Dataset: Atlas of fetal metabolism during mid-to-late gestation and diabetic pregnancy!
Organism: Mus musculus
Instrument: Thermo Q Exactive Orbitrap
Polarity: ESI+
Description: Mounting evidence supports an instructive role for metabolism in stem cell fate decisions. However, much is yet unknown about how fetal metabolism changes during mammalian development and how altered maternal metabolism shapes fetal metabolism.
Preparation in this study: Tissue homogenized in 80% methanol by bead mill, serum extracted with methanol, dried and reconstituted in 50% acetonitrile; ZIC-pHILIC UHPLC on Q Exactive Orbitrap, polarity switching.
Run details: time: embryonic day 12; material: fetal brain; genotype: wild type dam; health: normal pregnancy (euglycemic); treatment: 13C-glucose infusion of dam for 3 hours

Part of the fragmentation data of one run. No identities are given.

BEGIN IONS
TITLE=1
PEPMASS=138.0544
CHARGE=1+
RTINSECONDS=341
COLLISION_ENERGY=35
138.0545 999
94.0654 27
END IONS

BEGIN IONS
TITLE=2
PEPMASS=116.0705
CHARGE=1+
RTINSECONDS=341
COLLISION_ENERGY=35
70.0656 999
116.0705 455
END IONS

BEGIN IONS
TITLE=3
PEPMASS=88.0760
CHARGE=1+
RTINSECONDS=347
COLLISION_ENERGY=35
72.0812 999
57.0788 95
END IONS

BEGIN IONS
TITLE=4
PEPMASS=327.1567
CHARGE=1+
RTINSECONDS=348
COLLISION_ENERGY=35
212.0944 999
END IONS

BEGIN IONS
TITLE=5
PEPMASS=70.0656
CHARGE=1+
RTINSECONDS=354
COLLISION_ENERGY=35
70.0656 999
68.0501 15
END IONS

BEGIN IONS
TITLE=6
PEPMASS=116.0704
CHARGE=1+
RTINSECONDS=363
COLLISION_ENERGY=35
70.0656 999
116.0706 452
END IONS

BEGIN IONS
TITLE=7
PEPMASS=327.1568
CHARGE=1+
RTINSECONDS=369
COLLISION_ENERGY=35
212.0945 999
END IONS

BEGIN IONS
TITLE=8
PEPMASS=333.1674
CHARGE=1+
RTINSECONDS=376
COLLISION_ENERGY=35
212.0944 999
END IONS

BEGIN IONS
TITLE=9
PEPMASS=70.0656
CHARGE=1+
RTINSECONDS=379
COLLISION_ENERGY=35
70.0656 999
68.0499 18
END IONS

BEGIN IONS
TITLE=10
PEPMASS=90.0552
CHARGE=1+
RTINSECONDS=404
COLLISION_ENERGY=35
90.0553 999
72.0813 689
81.3520 111
50.8233 93
END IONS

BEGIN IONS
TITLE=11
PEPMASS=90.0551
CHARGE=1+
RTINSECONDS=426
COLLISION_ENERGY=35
90.0553 999
72.0816 65
76.0304 52
END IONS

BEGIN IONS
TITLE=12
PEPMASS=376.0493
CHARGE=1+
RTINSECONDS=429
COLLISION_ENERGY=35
126.0217 999
END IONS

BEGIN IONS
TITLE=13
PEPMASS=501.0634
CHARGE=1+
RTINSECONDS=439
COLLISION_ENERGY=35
126.0218 999
251.0364 56
END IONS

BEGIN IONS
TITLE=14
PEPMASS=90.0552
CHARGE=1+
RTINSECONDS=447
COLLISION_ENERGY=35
90.0553 999
72.0813 78
77.1617 62
77.1574 61
62.2857 61
84.7135 60
54.1566 49
51.7063 47
END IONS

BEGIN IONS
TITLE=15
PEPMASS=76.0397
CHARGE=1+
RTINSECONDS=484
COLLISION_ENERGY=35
76.0398 999
60.0137 30
62.6354 28
66.5381 26
50.0829 25
56.5880 23
END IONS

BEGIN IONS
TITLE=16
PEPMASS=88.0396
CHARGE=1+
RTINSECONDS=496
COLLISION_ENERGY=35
72.0813 999
52.8798 130
53.7693 128
52.9763 108
END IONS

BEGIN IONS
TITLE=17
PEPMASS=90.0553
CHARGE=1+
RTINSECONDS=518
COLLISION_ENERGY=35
72.0813 999
90.0552 167
62.8391 142
71.7274 120
52.1256 109
END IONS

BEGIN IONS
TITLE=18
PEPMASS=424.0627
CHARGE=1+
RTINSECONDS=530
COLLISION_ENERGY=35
142.0260 999
END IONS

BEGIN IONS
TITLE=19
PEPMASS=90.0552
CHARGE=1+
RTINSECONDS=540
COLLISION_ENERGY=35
72.0812 999
66.9529 106
83.0772 96
END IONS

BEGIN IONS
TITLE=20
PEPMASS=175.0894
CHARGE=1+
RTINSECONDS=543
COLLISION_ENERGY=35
158.0810 999
131.0354 815
139.8359 639
113.0712 615
70.0658 545
END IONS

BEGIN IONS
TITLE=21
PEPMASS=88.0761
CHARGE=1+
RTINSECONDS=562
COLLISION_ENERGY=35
72.0814 999
73.0653 218
83.6901 145
68.6397 145
63.7954 142
86.0091 141
79.6401 140
70.6706 126
55.3047 122
END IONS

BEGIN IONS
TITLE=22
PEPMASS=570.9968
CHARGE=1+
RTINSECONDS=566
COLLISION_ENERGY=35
136.0615 999
316.9063 488
232.0826 447
468.0151 360
178.0720 315
376.9062 166
97.0286 146
529.9712 137
388.0491 129
250.0929 113
298.8956 112
214.0718 103
415.9406 88
450.0049 84
433.9500 80
353.9848 67
END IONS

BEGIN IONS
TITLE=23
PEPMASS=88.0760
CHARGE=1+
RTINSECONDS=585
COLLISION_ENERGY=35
72.0813 999
51.2250 100
57.5991 95
65.7369 89
85.8076 89
59.5892 81
END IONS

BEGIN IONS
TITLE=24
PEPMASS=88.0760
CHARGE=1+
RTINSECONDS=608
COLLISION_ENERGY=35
72.0814 999
58.0661 154
62.0739 121
55.9361 111
END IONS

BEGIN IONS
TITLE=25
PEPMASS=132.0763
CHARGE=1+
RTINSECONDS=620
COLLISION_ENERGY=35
86.0967 999
90.0554 948
132.0769 841
86.0606 573
117.8546 172
END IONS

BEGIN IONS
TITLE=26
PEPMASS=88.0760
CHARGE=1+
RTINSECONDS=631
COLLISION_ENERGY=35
72.0813 999
69.8633 142
54.7124 131
END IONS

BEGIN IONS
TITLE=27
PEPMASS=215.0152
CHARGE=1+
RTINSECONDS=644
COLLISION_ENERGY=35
215.0156 999
112.1117 108
85.0555 103
END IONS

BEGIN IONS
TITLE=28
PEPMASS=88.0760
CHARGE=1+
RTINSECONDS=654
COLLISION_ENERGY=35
72.0811 999
76.0964 204
84.4327 178
66.0894 176
62.2120 168
53.2104 163
END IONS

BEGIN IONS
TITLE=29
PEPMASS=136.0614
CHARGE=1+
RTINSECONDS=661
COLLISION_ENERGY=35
136.0614 999
119.0806 27
75.9983 25
END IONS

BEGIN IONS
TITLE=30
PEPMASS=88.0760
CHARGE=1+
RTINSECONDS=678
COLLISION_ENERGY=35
72.0814 999
54.5063 137
57.6632 135
62.3522 124
73.0846 122
52.0962 113
END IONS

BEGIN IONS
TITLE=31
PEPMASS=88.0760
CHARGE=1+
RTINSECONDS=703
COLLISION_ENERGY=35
72.0812 999
71.3001 177
53.1527 155
71.5574 151
70.6599 142
53.8538 133
END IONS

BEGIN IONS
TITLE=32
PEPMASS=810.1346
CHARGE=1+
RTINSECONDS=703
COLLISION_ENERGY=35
136.0618 999
218.9293 233
116.0304 227
312.1327 220
187.0234 217
126.9943 202
END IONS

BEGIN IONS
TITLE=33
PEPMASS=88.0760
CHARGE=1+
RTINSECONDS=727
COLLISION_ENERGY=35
72.0814 999
73.0847 268
82.7023 137
57.2981 134
72.9916 132
83.8283 126
84.7953 124
59.3492 119
63.7409 99
END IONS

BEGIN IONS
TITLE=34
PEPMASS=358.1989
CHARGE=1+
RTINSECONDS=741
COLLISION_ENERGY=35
212.0943 999
END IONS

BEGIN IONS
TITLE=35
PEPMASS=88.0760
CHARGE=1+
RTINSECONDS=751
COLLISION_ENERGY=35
72.0812 999
73.0846 278
64.0739 143
86.0360 140
54.9102 107
END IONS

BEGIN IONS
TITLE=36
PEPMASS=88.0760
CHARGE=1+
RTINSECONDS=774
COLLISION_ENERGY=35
72.0812 999
73.0847 224
60.4729 135
58.8309 134
56.9459 122
END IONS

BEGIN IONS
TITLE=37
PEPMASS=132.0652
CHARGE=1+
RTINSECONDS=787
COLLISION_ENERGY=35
86.0973 999
90.0558 754
132.0664 596
99.0214 259
86.0611 252
END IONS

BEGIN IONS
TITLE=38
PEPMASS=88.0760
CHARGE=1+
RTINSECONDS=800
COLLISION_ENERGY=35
72.0813 999
73.0848 270
72.4491 173
85.1412 167
84.3628 162
75.1307 161
END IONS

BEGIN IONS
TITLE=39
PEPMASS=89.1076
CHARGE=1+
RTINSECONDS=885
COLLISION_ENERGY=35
72.0813 999
END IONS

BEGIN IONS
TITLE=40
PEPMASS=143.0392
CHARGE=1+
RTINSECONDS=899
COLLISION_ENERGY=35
120.0235 999
97.0077 171
143.0401 40
END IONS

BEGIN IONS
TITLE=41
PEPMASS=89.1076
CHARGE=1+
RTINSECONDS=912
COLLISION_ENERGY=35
72.0813 999
END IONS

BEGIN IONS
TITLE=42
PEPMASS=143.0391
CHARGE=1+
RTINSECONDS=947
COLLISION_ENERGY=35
120.0235 999
97.0077 135
END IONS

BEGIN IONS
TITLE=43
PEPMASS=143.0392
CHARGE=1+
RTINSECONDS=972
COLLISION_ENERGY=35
120.0235 999
97.0078 174
END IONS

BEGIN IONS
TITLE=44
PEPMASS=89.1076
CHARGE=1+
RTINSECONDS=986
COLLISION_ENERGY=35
72.0813 999
END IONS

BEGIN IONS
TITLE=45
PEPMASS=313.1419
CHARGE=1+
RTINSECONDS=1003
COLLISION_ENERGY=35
91.0545 999
149.0229 460
193.1342 66
END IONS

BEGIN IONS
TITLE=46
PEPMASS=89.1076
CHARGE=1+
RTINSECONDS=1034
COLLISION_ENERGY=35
72.0813 999
END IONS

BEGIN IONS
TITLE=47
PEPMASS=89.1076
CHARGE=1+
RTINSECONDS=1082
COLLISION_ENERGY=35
72.0813 999
END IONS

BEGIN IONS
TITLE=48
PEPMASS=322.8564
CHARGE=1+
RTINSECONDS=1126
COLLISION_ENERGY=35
160.9010 999
176.8750 484
94.9300 65
END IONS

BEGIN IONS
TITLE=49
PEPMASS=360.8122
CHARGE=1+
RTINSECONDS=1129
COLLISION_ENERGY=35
176.8750 999
160.9011 141
END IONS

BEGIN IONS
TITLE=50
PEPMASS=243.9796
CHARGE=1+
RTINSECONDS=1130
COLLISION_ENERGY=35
91.2845 999
198.1115 563
93.6765 458
226.1795 456
122.3904 436
91.2893 429
60.6633 418
75.5636 399
70.8846 350
END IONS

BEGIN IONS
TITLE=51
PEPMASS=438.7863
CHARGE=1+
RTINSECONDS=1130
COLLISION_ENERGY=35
176.8751 999
END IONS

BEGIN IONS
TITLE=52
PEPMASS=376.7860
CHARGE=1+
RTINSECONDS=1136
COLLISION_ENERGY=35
176.8749 999
END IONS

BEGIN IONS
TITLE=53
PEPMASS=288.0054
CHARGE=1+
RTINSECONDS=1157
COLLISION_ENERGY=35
243.9814 999
216.1867 289
119.6125 269
65.5806 257
81.5070 253
56.2815 245
53.4408 238
62.0481 225
END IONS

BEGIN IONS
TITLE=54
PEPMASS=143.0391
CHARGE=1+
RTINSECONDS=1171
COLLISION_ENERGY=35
120.0236 999
97.0076 148
END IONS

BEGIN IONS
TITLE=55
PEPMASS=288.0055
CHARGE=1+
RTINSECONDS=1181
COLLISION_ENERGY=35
243.9804 999
119.0854 604
117.4647 397
71.6648 374
91.2863 370
284.6715 342
76.7802 299
62.5968 290
END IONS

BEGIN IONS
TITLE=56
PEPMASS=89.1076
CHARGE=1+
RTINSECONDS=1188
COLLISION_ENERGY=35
72.0813 999
END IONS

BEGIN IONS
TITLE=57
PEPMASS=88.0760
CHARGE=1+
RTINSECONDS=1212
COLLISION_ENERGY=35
72.0813 999
73.0847 389
67.6372 185
75.1406 160
76.5357 147
59.2895 143
79.2755 142
END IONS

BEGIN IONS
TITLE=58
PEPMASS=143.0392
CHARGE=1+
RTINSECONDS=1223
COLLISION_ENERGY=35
120.0235 999
97.0078 197
END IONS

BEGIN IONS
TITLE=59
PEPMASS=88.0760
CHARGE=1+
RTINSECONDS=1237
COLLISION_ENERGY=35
72.0813 999
73.0847 182
69.2773 139
52.6181 123
END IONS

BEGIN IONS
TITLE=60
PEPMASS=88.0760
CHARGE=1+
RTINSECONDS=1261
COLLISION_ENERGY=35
72.0811 999
73.0845 294
64.5606 158
79.9735 147
END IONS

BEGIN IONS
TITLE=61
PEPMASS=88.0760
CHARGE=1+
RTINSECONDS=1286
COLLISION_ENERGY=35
72.0812 999
58.0382 141
73.9381 132
54.3822 121
56.8350 110
59.1419 101
END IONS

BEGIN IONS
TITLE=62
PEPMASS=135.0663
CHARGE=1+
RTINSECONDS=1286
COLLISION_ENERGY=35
109.0631 999
116.8603 983
109.0712 975
111.9659 960
114.0490 958
END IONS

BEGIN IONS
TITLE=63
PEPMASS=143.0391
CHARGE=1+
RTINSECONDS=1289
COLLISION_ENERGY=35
120.0235 999
97.0076 117
END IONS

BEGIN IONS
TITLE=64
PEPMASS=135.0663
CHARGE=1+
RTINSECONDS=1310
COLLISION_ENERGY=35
91.0543 999
86.8032 813
77.3973 800
83.3709 742
90.9361 690
125.5194 681
64.6011 658
66.4153 651
53.5079 569
56.0509 554
END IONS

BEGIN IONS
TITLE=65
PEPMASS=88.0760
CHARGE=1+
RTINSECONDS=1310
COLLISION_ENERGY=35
72.0812 999
82.9654 150
55.9943 140
50.9109 109
END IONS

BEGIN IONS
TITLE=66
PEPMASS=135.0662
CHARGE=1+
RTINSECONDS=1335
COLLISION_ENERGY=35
95.0367 999
51.2950 953
108.4877 932
105.0765 923
61.6190 910
71.4118 879
107.3263 857
78.2590 841
END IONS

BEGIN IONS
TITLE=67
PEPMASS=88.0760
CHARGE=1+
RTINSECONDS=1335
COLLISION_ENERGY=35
72.0814 999
74.1091 160
64.6390 159
END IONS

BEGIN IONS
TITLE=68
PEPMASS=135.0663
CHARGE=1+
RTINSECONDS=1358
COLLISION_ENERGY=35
115.4468 999
72.5297 831
71.9723 793
53.0681 791
END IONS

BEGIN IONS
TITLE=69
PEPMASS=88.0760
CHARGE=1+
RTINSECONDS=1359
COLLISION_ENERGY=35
72.0813 999
86.2170 175
58.3931 147
66.2121 136
62.8435 131
65.9084 124
53.8044 114
53.8844 107
END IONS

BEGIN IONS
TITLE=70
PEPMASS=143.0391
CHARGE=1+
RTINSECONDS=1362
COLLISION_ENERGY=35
120.0235 999
97.0083 142
143.0402 61
125.9378 48
END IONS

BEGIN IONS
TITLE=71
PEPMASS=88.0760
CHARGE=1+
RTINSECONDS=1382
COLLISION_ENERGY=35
72.0812 999
72.9704 156
65.9253 145
END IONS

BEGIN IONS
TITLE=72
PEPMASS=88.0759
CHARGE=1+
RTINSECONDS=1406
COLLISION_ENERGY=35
72.0815 999
END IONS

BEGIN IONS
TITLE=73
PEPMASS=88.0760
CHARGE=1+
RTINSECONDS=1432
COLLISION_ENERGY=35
72.0812 999
82.7564 172
84.6664 171
72.7129 156
END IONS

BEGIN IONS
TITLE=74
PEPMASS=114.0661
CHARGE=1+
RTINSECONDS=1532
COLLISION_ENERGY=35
114.0661 999
86.0717 115
79.0546 92
54.9754 55
END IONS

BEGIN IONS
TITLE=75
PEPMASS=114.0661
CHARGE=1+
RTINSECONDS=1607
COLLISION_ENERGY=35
114.0662 999
79.0548 118
END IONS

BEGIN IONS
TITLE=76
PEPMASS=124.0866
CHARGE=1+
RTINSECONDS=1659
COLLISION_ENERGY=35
124.0868 999
83.0606 44
END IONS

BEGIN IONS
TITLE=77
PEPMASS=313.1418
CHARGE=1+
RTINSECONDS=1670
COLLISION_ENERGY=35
91.0545 999
149.0230 448
193.1335 98
221.1290 41
END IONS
